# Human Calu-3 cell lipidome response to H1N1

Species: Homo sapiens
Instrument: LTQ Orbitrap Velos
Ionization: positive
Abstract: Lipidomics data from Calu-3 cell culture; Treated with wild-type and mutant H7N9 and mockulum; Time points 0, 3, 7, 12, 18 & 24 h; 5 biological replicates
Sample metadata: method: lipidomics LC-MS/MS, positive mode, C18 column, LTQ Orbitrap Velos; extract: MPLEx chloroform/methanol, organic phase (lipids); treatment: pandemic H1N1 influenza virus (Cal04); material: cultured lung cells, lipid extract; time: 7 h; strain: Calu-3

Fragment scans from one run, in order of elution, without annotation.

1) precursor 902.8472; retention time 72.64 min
184.0708 = 100
95.0845 = 44
603.5249 = 34
109.0998 = 25
135.1150 = 23
121.0994 = 22
97.1001 = 21
265.2492 = 17
123.1156 = 12
149.1299 = 10
93.0687 = 9
247.2375 = 9
111.1155 = 8
124.9978 = 8
107.0837 = 7
605.5386 = 7
339.2846 = 7
577.5191 = 5
165.1624 = 5
761.8438 = 4
163.1468 = 4
472.2993 = 3

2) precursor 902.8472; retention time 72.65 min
603.5161 = 100
843.8337 = 68
768.4147 = 45
853.8660 = 34
884.6013 = 33
645.6561 = 33
867.8562 = 32
720.0527 = 32
885.5822 = 31
542.2719 = 27
575.6029 = 26
722.2969 = 22
522.5577 = 21
863.8179 = 20
819.9379 = 19
478.5204 = 17
551.6986 = 16
441.3784 = 13
878.1343 = 9
787.3586 = 9
808.1716 = 9
474.2127 = 7

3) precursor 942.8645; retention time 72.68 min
925.9080 = 100
592.6136 = 13
593.6172 = 11
925.0179 = 8
643.7148 = 4
926.5782 = 4
591.6742 = 4
659.6639 = 4
615.7265 = 4
642.6630 = 3
657.7424 = 3
924.1167 = 3
641.6063 = 2

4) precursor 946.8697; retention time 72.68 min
647.5880 = 100
673.6028 = 73
563.4948 = 50
95.0844 = 45
577.5106 = 40
109.0998 = 34
591.5238 = 32
633.5729 = 32
619.5570 = 29
645.5729 = 29
97.1000 = 28
661.6047 = 27
605.5421 = 22
123.1152 = 21
265.2491 = 19
659.5886 = 18
135.1151 = 16
121.0995 = 15
111.1154 = 15
687.6180 = 15
239.2334 = 11
137.1306 = 11

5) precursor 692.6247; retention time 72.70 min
505.4495 = 100
483.4590 = 39
660.9623 = 37
519.3591 = 35
675.6711 = 32
506.3853 = 31
184.0609 = 29
542.4799 = 29
626.8782 = 27
426.0850 = 20
347.3302 = 20
532.4185 = 19
675.0176 = 18
687.0392 = 18
351.1842 = 18
664.4453 = 17
613.5088 = 16
669.8710 = 15
335.2633 = 15
207.1283 = 15
580.3300 = 14
634.5876 = 12

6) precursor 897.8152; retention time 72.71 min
315.2637 = 100
184.0706 = 52
203.1764 = 40
133.0993 = 26
217.1917 = 23
297.2536 = 23
95.0843 = 19
119.0840 = 16
109.0998 = 14
121.0996 = 11
189.1610 = 11
131.0839 = 10
147.1148 = 10
105.0685 = 9
145.0993 = 8
91.0531 = 8
161.1300 = 8
175.1457 = 8
97.0999 = 8
135.1148 = 7
215.1768 = 6
201.1611 = 6

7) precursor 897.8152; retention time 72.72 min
565.5823 = 100
641.6719 = 56
879.9742 = 34
315.2977 = 24
613.6719 = 23
629.6582 = 22
627.6472 = 17
657.7382 = 13
655.7218 = 8
640.8828 = 6
586.6202 = 6
297.3398 = 4
563.7102 = 4
373.3347 = 4
593.6467 = 4
371.3607 = 3
566.1938 = 3
618.8194 = 3
537.7964 = 3
592.9152 = 3
313.3337 = 2
591.7274 = 2

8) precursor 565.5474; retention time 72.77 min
97.1000 = 100
95.0843 = 90
310.3060 = 81
282.2751 = 76
565.5523 = 75
109.0997 = 65
111.1153 = 51
123.1152 = 38
239.2335 = 29
297.2755 = 28
327.3314 = 26
98.1030 = 25
299.3010 = 25
137.1306 = 21
309.3208 = 19
281.2913 = 17
257.2435 = 14
99.1157 = 12
113.1312 = 11
112.1189 = 10
325.3055 = 10
125.1305 = 9

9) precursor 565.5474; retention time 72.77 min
309.3117 = 100
253.3119 = 44
239.2501 = 44
297.2542 = 40
169.2026 = 40
155.1453 = 34
141.1371 = 25
127.1488 = 25
225.2728 = 24
289.3071 = 20
211.2583 = 15
325.3827 = 13
547.4181 = 13
263.2866 = 12
193.1485 = 12
151.1521 = 11
267.2545 = 11
290.2854 = 10
197.2060 = 8
113.1513 = 8
282.3252 = 8
522.9601 = 7

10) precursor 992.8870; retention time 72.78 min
400.9912 = 100
640.9677 = 81
398.9893 = 77
622.9561 = 60
399.9904 = 58
316.8986 = 37
314.8968 = 26
641.9675 = 18
315.8975 = 17
816.9775 = 16
623.9541 = 15
538.8636 = 9
446.9391 = 7
382.7493 = 6
881.7823 = 5
407.1870 = 5
97.1013 = 5
238.7736 = 4
214.9259 = 4

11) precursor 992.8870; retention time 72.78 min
976.0363 = 100
645.7164 = 21
974.8253 = 13
643.6699 = 5
709.7526 = 4
705.8405 = 4
707.6115 = 3
671.7527 = 3
611.5671 = 3
623.6053 = 3
647.8365 = 3
637.6555 = 2
736.9751 = 2
639.7520 = 2
693.6953 = 2
681.7917 = 2
732.1260 = 2

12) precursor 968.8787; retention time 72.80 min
951.9940 = 100
908.8348 = 71
951.1031 = 45
950.0598 = 38
936.3351 = 31
924.9004 = 22
913.2404 = 17
932.8984 = 17
772.8978 = 16
881.0273 = 15
645.4651 = 15
600.7252 = 14
909.7443 = 14
591.7861 = 14
574.4281 = 13
661.6566 = 13
620.8374 = 13
712.7380 = 13
912.1711 = 13
641.7007 = 13
734.8225 = 12
924.1910 = 11

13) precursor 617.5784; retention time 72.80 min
97.1000 = 100
111.1154 = 40
95.0843 = 30
109.0998 = 19
121.0995 = 11
135.1149 = 10
123.1152 = 8
107.0841 = 6
93.0687 = 6
125.1308 = 5
149.1304 = 5
137.1307 = 3
163.1459 = 3

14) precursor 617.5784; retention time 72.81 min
307.3071 = 100
335.3873 = 94
289.2812 = 60
317.3078 = 43
351.3791 = 26
163.1537 = 19
191.1621 = 18
135.0768 = 16
149.1822 = 15
205.2438 = 15
177.2243 = 15
599.5283 = 13
137.1438 = 13
323.3210 = 12
193.2285 = 10
165.0793 = 10
151.1349 = 10
219.2741 = 10
349.3928 = 8
361.4110 = 6
155.1814 = 6
169.1190 = 5

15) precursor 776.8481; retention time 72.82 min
184.0381 = 100
773.3812 = 73
525.4309 = 42
751.2729 = 39
745.2760 = 38
737.9481 = 37
477.0876 = 31
690.9375 = 30
468.0004 = 27
758.8671 = 26
636.7591 = 18
265.1143 = 18
392.3576 = 16
584.4414 = 13

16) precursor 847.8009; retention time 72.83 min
184.0706 = 100
257.2440 = 43
285.2746 = 34
97.1001 = 21
111.1154 = 11
185.0750 = 11
591.5528 = 10
95.0846 = 8
579.5333 = 5
229.2142 = 5
109.1000 = 5
519.4680 = 4
164.9398 = 4
341.3315 = 4
427.4615 = 4
348.2386 = 4
521.6981 = 4
337.0549 = 4
103.0763 = 3
296.0892 = 3
121.9129 = 3
132.0144 = 3

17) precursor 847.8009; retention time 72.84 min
591.6851 = 100
563.6407 = 21
537.6032 = 11
565.6932 = 11
579.4251 = 7
619.7725 = 7
829.5181 = 4
535.5906 = 4
789.3485 = 3
812.8636 = 3
564.5944 = 3
281.3345 = 2
767.7582 = 2

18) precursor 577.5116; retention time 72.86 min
95.0844 = 100
109.0998 = 59
97.1000 = 39
121.0995 = 35
135.1150 = 33
123.1153 = 23
93.0687 = 17
107.0842 = 14
149.1305 = 12
111.1154 = 11
137.1307 = 8
265.2487 = 5
163.1456 = 4
247.2385 = 4
577.5052 = 4
151.1456 = 4
165.1616 = 4
111.0793 = 4
239.2336 = 3
99.0792 = 3
153.1248 = 3
97.0634 = 3

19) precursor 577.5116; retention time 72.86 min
265.2920 = 100
239.1643 = 44
247.2704 = 20
313.3047 = 14
503.5629 = 13
151.0643 = 11
191.1284 = 6
559.5154 = 6
563.4257 = 5
266.0746 = 5
237.2006 = 4
248.2119 = 4
554.6642 = 4
149.1193 = 4
295.2743 = 4
165.1232 = 4
184.9822 = 4
337.2751 = 4
135.0934 = 3
519.6331 = 3
531.6422 = 3
385.4219 = 3

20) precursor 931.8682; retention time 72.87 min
184.0705 = 100
633.5700 = 19
605.5404 = 13
659.5892 = 13
577.5106 = 8
109.0999 = 8
631.5551 = 8
95.0841 = 7
97.0998 = 6
661.6044 = 5
123.1157 = 4
137.1317 = 4
265.2498 = 4
135.1147 = 4
901.4522 = 3
149.1304 = 3
650.6201 = 3
123.0786 = 3
97.9765 = 3
237.2018 = 2
100.1111 = 2
270.3057 = 2

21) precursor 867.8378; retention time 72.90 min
849.8409 = 100
593.5259 = 42
566.6048 = 27
850.8098 = 26
808.7427 = 17
848.8083 = 17
594.6312 = 16
580.8623 = 13
611.6936 = 13
840.8873 = 13
571.6854 = 12
858.5076 = 11
851.4819 = 10
567.5693 = 10
811.3130 = 9
643.6880 = 9
612.4762 = 9
597.2731 = 8
824.8496 = 8
640.6982 = 8
565.7557 = 8
836.4442 = 8

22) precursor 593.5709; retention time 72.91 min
97.0999 = 100
95.0842 = 68
111.1153 = 43
109.0996 = 37
310.3063 = 25
593.5729 = 22
98.1032 = 22
121.0997 = 20
135.1147 = 17
112.1185 = 17
96.0878 = 17
123.1152 = 14
247.2376 = 12
110.1024 = 11
149.1314 = 11
266.2522 = 11
265.2490 = 10
99.1154 = 10
432.9492 = 9
107.0839 = 8
122.1035 = 7
324.2972 = 7

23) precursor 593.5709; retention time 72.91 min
310.3573 = 100
308.2695 = 62
336.3618 = 56
253.2988 = 55
281.2936 = 51
324.3542 = 47
254.2487 = 47
155.1918 = 47
169.1408 = 43
141.1397 = 41
335.4045 = 31
183.1928 = 30
266.2889 = 24
323.3816 = 23
127.0446 = 23
135.0992 = 22
205.2011 = 22
307.3277 = 22
197.2138 = 21
225.2242 = 19
211.2318 = 18
337.3957 = 16

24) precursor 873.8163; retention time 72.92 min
617.6484 = 100
591.6304 = 92
563.6044 = 44
589.6137 = 20
603.6889 = 18
605.6219 = 15
645.6582 = 11
631.6779 = 11
619.6689 = 11
577.6326 = 7
537.6407 = 6
535.5842 = 5
184.0812 = 5
856.0291 = 5
321.3555 = 5
856.8188 = 3
565.6897 = 3
549.6128 = 3
349.4317 = 3
281.2877 = 2
599.7225 = 2
309.3065 = 2

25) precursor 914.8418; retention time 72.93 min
903.1599 = 100
891.7676 = 85
896.9130 = 62
896.1207 = 24
420.4435 = 24
315.3123 = 22
629.6346 = 21
586.8094 = 19
533.0565 = 19
658.7111 = 9
856.1986 = 6

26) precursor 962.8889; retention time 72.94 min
663.6091 = 100
578.5137 = 94
662.6052 = 90
579.5160 = 79
689.6255 = 74
688.6226 = 66
95.0843 = 51
109.0998 = 42
577.5105 = 36
661.5978 = 31
97.1000 = 30
350.3440 = 20
265.2484 = 18
135.1146 = 17
123.1150 = 16
111.1150 = 16
349.3400 = 16
607.5479 = 16
687.6128 = 15
606.5405 = 14
635.5780 = 14
121.0996 = 14

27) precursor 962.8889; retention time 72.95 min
663.6365 = 100
578.5964 = 100
662.6832 = 92
689.6852 = 87
579.5656 = 74
945.9514 = 72
688.6812 = 60
661.8042 = 41
577.5958 = 38
606.5833 = 24
634.6067 = 19
944.9685 = 18
687.6781 = 17
635.6461 = 16
607.6638 = 15
660.7758 = 15
550.5637 = 11
605.5686 = 10
690.7644 = 9
551.6100 = 9
691.8215 = 8
633.6610 = 8

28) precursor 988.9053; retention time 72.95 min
689.6245 = 100
688.6212 = 68
604.5299 = 45
95.0843 = 37
605.5325 = 36
97.0999 = 20
135.1150 = 18
687.6182 = 18
266.2524 = 18
265.2482 = 18
121.0996 = 17
109.0998 = 16
715.6329 = 16
578.5156 = 13
603.5240 = 12
123.1152 = 11
660.5882 = 9
661.5927 = 9
149.1305 = 9
111.1149 = 8
577.5067 = 8
247.2386 = 7

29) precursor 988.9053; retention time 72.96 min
688.7039 = 100
689.7822 = 84
604.6261 = 63
971.9778 = 58
605.6005 = 37
970.9303 = 37
687.7546 = 33
603.5863 = 18
714.7745 = 14
578.6310 = 12
715.7882 = 12
660.6432 = 11
576.5872 = 10
577.5977 = 9
661.7316 = 9
632.6831 = 7
716.7386 = 6
633.7605 = 6
579.5545 = 6
607.6924 = 5
606.5864 = 5
686.7584 = 5

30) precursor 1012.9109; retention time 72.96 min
713.6351 = 100
603.5264 = 47
95.0845 = 32
715.6511 = 23
109.0999 = 22
265.2492 = 21
629.5422 = 19
601.5110 = 19
685.6035 = 19
121.0997 = 17
135.1151 = 16
97.1000 = 14
687.6201 = 13
123.1153 = 13
631.5574 = 12
149.1305 = 9
111.1156 = 8
137.1308 = 7
247.2388 = 7
107.0843 = 6
339.2851 = 6
163.1461 = 5

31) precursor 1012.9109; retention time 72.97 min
713.7118 = 100
995.9865 = 76
603.6171 = 36
685.7119 = 21
629.6715 = 19
601.5900 = 18
715.7250 = 18
690.7213 = 14
687.6896 = 13
994.9913 = 12
631.6487 = 10
977.9861 = 9
689.7261 = 5
691.7419 = 5
657.6466 = 4
711.7545 = 3
659.6494 = 3
739.7281 = 2
712.8759 = 2
628.9430 = 2

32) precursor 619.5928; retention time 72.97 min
97.0999 = 100
111.1154 = 51
95.0843 = 37
109.0997 = 31
619.5972 = 27
123.1152 = 18
121.0995 = 17
125.1308 = 13
135.1150 = 13
149.1295 = 7
107.0842 = 6
98.1034 = 5
99.1155 = 5
137.1303 = 5
293.2791 = 5
113.1317 = 5
247.2354 = 4
133.1239 = 4
134.1626 = 4
106.8580 = 4
534.2371 = 4
308.0271 = 3

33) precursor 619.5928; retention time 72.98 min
363.4466 = 100
345.3211 = 41
391.4034 = 27
291.2913 = 21
373.2884 = 20
219.2461 = 17
197.1353 = 16
265.2638 = 13
335.3231 = 13
169.2092 = 12
225.1369 = 12
191.1033 = 12
351.4341 = 12
309.3633 = 11
205.2130 = 11
279.3474 = 10
289.2015 = 9
281.2564 = 9
149.1013 = 9
177.0476 = 8
263.2856 = 8
307.3029 = 8

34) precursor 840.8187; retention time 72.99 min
184.0704 = 100
421.9829 = 7
823.3193 = 7
225.9284 = 7
590.8665 = 6
195.8207 = 6
775.3340 = 6
95.0776 = 6

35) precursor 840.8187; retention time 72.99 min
823.0093 = 100
802.0399 = 44
823.6603 = 38
824.6345 = 35
287.3234 = 32
482.3665 = 31
513.5354 = 30
558.4649 = 29
821.9031 = 29
818.7527 = 27
597.8158 = 25
497.3604 = 24
803.1731 = 24
794.5793 = 24
798.8447 = 24
489.4559 = 24
584.5588 = 22
502.2578 = 21
712.5605 = 20
653.6404 = 18
688.2329 = 18
685.7908 = 17

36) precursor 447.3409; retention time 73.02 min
289.0810 = 100
141.0215 = 60
307.1797 = 26
429.4388 = 10
99.1317 = 10
85.0567 = 8
149.0219 = 7
430.3809 = 4

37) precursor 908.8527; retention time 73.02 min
184.0706 = 100
607.5569 = 63
635.5867 = 15
95.0843 = 10
663.6205 = 7
109.0998 = 7
523.4639 = 5
123.1154 = 5
97.0999 = 5
267.2648 = 5
579.5251 = 5
111.1155 = 4
649.5994 = 3
185.0741 = 3
124.9985 = 3
551.4918 = 2
137.1305 = 2

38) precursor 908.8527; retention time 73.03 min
607.5460 = 100
900.7340 = 58
880.2188 = 46
879.1646 = 44
737.9659 = 36
626.6759 = 33
889.7089 = 29
628.7148 = 28
850.9192 = 28
482.5802 = 27
375.3778 = 26
625.6390 = 24
372.6813 = 24
906.9000 = 22
573.6912 = 22
848.1875 = 21
219.1595 = 20
821.4935 = 18
605.5692 = 18
277.2547 = 16
663.7002 = 16
782.5922 = 15

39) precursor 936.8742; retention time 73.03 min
663.6097 = 100
662.6066 = 69
637.5946 = 57
636.5917 = 52
95.0843 = 49
635.5801 = 46
578.5139 = 38
579.5175 = 35
109.0998 = 34
184.0703 = 28
634.5756 = 28
606.5451 = 25
97.0999 = 25
607.5486 = 24
551.4896 = 21
550.4814 = 21
123.1152 = 21
691.6400 = 21
552.4987 = 20
553.5029 = 19
239.2324 = 15
661.6025 = 14

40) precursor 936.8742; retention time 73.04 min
663.7591 = 100
607.6987 = 99
637.8028 = 86
662.9115 = 71
579.6448 = 68
578.9329 = 61
654.6770 = 58
635.7482 = 44
919.9452 = 40
919.1580 = 38
552.7510 = 34
608.7314 = 32
655.6863 = 32
689.7605 = 26
691.8521 = 26
551.6994 = 23
665.7142 = 23
593.5361 = 20
553.5981 = 18
523.8359 = 18
907.1658 = 17
582.7606 = 17

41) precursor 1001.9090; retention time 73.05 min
673.7518 = 100
983.2299 = 77
984.0214 = 74
927.8998 = 37
888.8927 = 35
984.7485 = 33
719.8126 = 31
275.3035 = 29
970.2966 = 27
747.6847 = 27
643.2943 = 27
687.6794 = 26
528.5797 = 24
601.6628 = 24
361.4023 = 24
668.7324 = 23
896.2200 = 22
982.0114 = 20
878.8759 = 19
390.2162 = 19
590.7166 = 19
609.8802 = 19

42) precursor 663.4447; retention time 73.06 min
607.4605 = 100
551.3680 = 16
608.2576 = 2

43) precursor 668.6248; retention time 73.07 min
283.2604 = 100
311.2912 = 74
208.0991 = 34
111.8735 = 33
227.0821 = 30
223.0413 = 30
659.2003 = 30
168.8182 = 30
596.4476 = 29
343.6627 = 29
620.2678 = 28
342.0852 = 27
125.9529 = 26

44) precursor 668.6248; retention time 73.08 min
607.8668 = 100
255.0852 = 78
651.6144 = 75
536.5063 = 68
321.2765 = 68
613.4509 = 67
341.2526 = 62
545.5322 = 60
598.5560 = 54
147.0576 = 53
617.8561 = 52
591.7430 = 40
261.1130 = 40
416.1917 = 30
396.2287 = 30

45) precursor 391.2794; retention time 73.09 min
279.1251 = 100
149.0141 = 91
373.2577 = 48
374.2664 = 17
113.0392 = 17
261.2834 = 16
167.0148 = 14
345.3431 = 8
363.4335 = 7
382.4545 = 7
349.2278 = 6
346.3745 = 5
331.0504 = 5
355.4039 = 4
362.6617 = 4
372.4321 = 4
348.1607 = 4
201.0880 = 4
265.1523 = 4
230.9590 = 4
233.1021 = 3
227.1807 = 3

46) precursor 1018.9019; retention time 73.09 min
736.6203 = 100
650.6301 = 92
735.6206 = 81
95.0843 = 77
97.1000 = 73
623.5001 = 69
624.4927 = 69
390.0256 = 68
601.5094 = 66
265.2438 = 65
394.2233 = 64
206.9654 = 61
109.0996 = 59
510.9026 = 58
106.9237 = 55
409.9876 = 54
454.7634 = 52
176.1866 = 50
417.2047 = 48
198.8009 = 48
342.8697 = 48
176.0882 = 47

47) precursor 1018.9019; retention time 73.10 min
673.7899 = 100
735.7672 = 83
1001.9670 = 77
623.6392 = 61
737.7944 = 56
736.7897 = 51
1000.8699 = 39
625.7487 = 31
738.6774 = 31
709.7910 = 27
651.7180 = 25
624.6287 = 18
719.9287 = 16
652.7895 = 15
653.5969 = 11
708.7258 = 11
739.8019 = 10
717.7886 = 9
733.6562 = 9
626.8364 = 9
683.8665 = 8
710.8167 = 8

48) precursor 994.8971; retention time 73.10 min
400.9913 = 100
642.9682 = 43
624.9586 = 33
316.8995 = 29
399.9916 = 14
641.9687 = 12
818.9865 = 11
623.9598 = 8
315.8999 = 7
314.8793 = 5
540.8626 = 5
444.4269 = 4
771.5681 = 4
506.3036 = 4
694.7719 = 4
155.0875 = 4

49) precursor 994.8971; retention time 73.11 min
978.0371 = 100
977.3633 = 36
648.6867 = 26
711.7781 = 25
649.7574 = 22
710.7349 = 22
709.9781 = 19
976.3191 = 19
737.8519 = 16
626.6641 = 15
713.7292 = 15
712.7858 = 13
625.5907 = 11
598.6736 = 9
645.7464 = 9
627.6306 = 9
654.6355 = 8
599.6572 = 6
647.8873 = 6
739.7383 = 6
735.7981 = 5
601.5832 = 5

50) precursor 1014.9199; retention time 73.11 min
95.0843 = 100
109.0998 = 55
121.0995 = 38
97.0998 = 37
135.1147 = 32
123.1153 = 28
107.0843 = 26
93.0686 = 20
149.1306 = 19
96.0877 = 19
111.1158 = 19
110.1036 = 18
715.6393 = 16
602.5169 = 16
122.1027 = 12
137.1307 = 12
390.0273 = 11
716.6544 = 10
717.6532 = 10
98.1032 = 9
124.1180 = 9
265.2486 = 9

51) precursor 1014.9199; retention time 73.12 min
997.9971 = 100
996.9340 = 98
715.7390 = 51
714.7349 = 49
602.5374 = 36
716.7382 = 31
603.5839 = 29
713.7372 = 28
717.7041 = 26
601.6046 = 16
630.7193 = 14
687.8743 = 13
979.9838 = 13
688.8481 = 12
631.7145 = 12
689.7950 = 11
604.6005 = 10
979.1263 = 9
629.6893 = 9
686.7753 = 8
712.7468 = 7
740.7252 = 7

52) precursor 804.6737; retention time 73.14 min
184.0995 = 100
712.3829 = 45
533.7747 = 43
705.7198 = 39
768.5680 = 30
475.4288 = 29
780.0575 = 28
771.8184 = 26
787.7238 = 25
527.2450 = 17
552.5220 = 16
598.3737 = 13
607.4828 = 12
234.2939 = 12

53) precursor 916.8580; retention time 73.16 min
899.3423 = 100
661.6206 = 44
898.3528 = 42
659.7003 = 25
760.7977 = 24
856.9265 = 23
488.3564 = 23
603.6580 = 21
875.0886 = 20
532.5059 = 20
487.2793 = 18
835.0334 = 17
587.6884 = 14
629.5093 = 14
561.3572 = 14
884.1880 = 13
520.4418 = 13
857.5312 = 13
450.5180 = 12
604.7006 = 11
854.3600 = 11
833.1316 = 10

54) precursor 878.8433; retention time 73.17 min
820.7175 = 100
861.9264 = 48
862.8188 = 46
184.1143 = 33
606.6678 = 27
679.4989 = 19
578.6561 = 18
846.9333 = 16
597.7327 = 15
851.9862 = 13
577.5242 = 13
611.5673 = 12
655.8893 = 11
841.9969 = 11
623.7031 = 10
819.7837 = 10
716.4805 = 9
600.4648 = 9
552.7810 = 9
580.8146 = 8
823.7411 = 7
753.9886 = 7

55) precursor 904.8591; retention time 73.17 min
184.0705 = 100
606.5426 = 37
605.5380 = 22
632.5601 = 20
578.5148 = 13
577.5161 = 12
604.5257 = 10
95.0843 = 9
185.0732 = 9
603.5316 = 9
265.2527 = 7
251.8839 = 5
720.6739 = 5
667.1127 = 5
109.0995 = 5
150.0692 = 5
471.7001 = 4
157.8026 = 4
333.9540 = 4
244.7618 = 4
567.7225 = 4

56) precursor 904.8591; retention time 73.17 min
846.7767 = 100
888.2913 = 79
606.7308 = 57
887.1188 = 39
578.6388 = 37
888.8945 = 33
845.8324 = 31
605.7156 = 25
604.4972 = 24
653.3379 = 22
623.5916 = 18
608.6423 = 17
819.3881 = 16
577.6033 = 16
761.8752 = 15
625.6293 = 15
878.9482 = 13
898.0269 = 12
798.1729 = 11
875.6052 = 11
847.8286 = 10
621.4055 = 10

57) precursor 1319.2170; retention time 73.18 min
1301.3191 = 100
1275.1727 = 61
1316.1471 = 26
1260.4728 = 22
1267.4547 = 18
1254.1068 = 17
1231.5208 = 16
1273.3486 = 16
1232.5555 = 16
1257.9818 = 13
1291.1375 = 13
1262.4996 = 12
1281.4742 = 12
1302.1517 = 12
1239.2145 = 11
1064.0153 = 11
1282.5371 = 10
672.7623 = 10
1279.5696 = 10
1261.7119 = 7
774.6941 = 7
1176.3132 = 7

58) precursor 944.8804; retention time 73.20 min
928.0590 = 100
926.7952 = 94
633.6161 = 67
311.2784 = 41
690.6591 = 36
803.8414 = 32
868.7103 = 31
661.6432 = 30
594.6600 = 28
640.0022 = 28
860.2258 = 26
909.9391 = 24
689.1067 = 24
687.4971 = 24
662.6265 = 22
591.5662 = 21
664.8055 = 21
902.1674 = 20
831.9269 = 20
857.8687 = 19
647.8095 = 19
560.6644 = 18

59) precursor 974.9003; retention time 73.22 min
676.6226 = 100
702.6381 = 81
578.5139 = 51
95.0844 = 48
592.5287 = 41
675.6180 = 40
109.0998 = 38
577.5108 = 31
97.1000 = 31
701.6331 = 27
662.6057 = 25
591.5251 = 25
564.4979 = 24
123.1153 = 22
690.6389 = 20
265.2491 = 20
688.6224 = 19
111.1155 = 17
135.1150 = 16
121.0996 = 15
137.1304 = 14
563.4941 = 14

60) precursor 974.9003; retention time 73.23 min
676.6884 = 100
959.0139 = 74
702.6982 = 71
578.5625 = 48
577.6297 = 48
675.6340 = 44
592.6031 = 43
701.7683 = 36
662.6687 = 33
591.8307 = 30
688.7156 = 26
564.5940 = 25
674.7687 = 24
690.7716 = 22
647.7676 = 22
563.4863 = 20
957.8301 = 18
661.7632 = 18
648.8209 = 16
590.8829 = 14
620.7227 = 10
673.7786 = 10
